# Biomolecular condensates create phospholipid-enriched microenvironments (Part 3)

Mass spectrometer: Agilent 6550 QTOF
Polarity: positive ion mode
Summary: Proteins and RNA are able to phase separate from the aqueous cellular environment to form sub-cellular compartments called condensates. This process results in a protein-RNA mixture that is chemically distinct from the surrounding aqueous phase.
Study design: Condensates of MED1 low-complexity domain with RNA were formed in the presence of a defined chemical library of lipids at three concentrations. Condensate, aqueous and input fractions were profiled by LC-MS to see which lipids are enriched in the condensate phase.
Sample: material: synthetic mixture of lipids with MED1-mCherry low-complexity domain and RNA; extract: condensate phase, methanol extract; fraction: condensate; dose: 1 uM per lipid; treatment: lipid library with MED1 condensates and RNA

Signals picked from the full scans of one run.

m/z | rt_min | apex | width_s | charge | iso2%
424.418 | 0.45 | 1.1e3 | 9 | - | -
483.415 | 0.45 | 1.1e3 | 10 | - | -
343.337 | 0.45 | 9.8e2 | 9 | - | -
221.154 | 0.46 | 1.8e3 | 10 | - | -
254.218 | 0.46 | 1.6e3 | 10 | - | -
471.421 | 0.46 | 1.2e3 | 5 | - | -
554.512 | 0.46 | 1.0e3 | 10 | - | -
467.418 | 0.48 | 1.9e3 | 9 | - | -
397.304 | 0.48 | 1.5e3 | 9 | - | -
411.319 | 0.50 | 1.6e3 | 21 | - | -
381.300 | 0.50 | 1.5e3 | 17 | - | -
198.154 | 0.50 | 1.3e3 | 9 | - | -
472.396 | 0.50 | 1.1e3 | 11 | - | -
437.361 | 0.50 | 1.0e3 | 9 | - | -
247.172 | 0.50 | 8.4e2 | 7 | - | -
552.534 | 0.51 | 1.5e3 | 22 | - | -
163.148 | 0.51 | 1.4e3 | 9 | - | -
415.360 | 0.51 | 1.3e3 | 27 | - | -
510.520 | 0.51 | 1.3e3 | 10 | - | -
263.200 | 0.51 | 1.2e3 | 7 | - | -
290.196 | 0.53 | 1.4e3 | 13 | - | -
511.447 | 0.53 | 1.2e3 | 7 | - | -
407.351 | 0.53 | 1.1e3 | 13 | - | -
222.120 | 0.61 | 2.8e4 | 5 | - | -
368.254 | 0.61 | 2.7e4 | 4 | - | -
299.258 | 0.61 | 2.6e4 | 11 | - | -
433.103 | 0.63 | 3.4e4 | 7 | - | -
641.108 | 0.65 | 3.9e4 | 17 | - | -
299.223 | 0.65 | 2.4e4 | 9 | - | -
493.269 | 0.65 | 2.4e4 | 5 | - | -
312.210 | 0.65 | 2.4e4 | 10 | - | -
932.196 | 0.68 | 3.2e4 | 14 | - | -
253.264 | 0.68 | 3.1e4 | 14 | - | -
203.106 | 0.69 | 3.2e4 | 41 | - | -
143.082 | 0.76 | 3.7e4 | 13 | - | -
372.078 | 0.78 | 2.4e4 | 7 | - | -
236.165 | 0.84 | 3.3e4 | 42 | - | -
322.295 | 0.84 | 2.6e4 | 20 | - | -
196.170 | 0.86 | 3.9e4 | 26 | - | -
239.159 | 0.86 | 3.6e4 | 26 | - | -
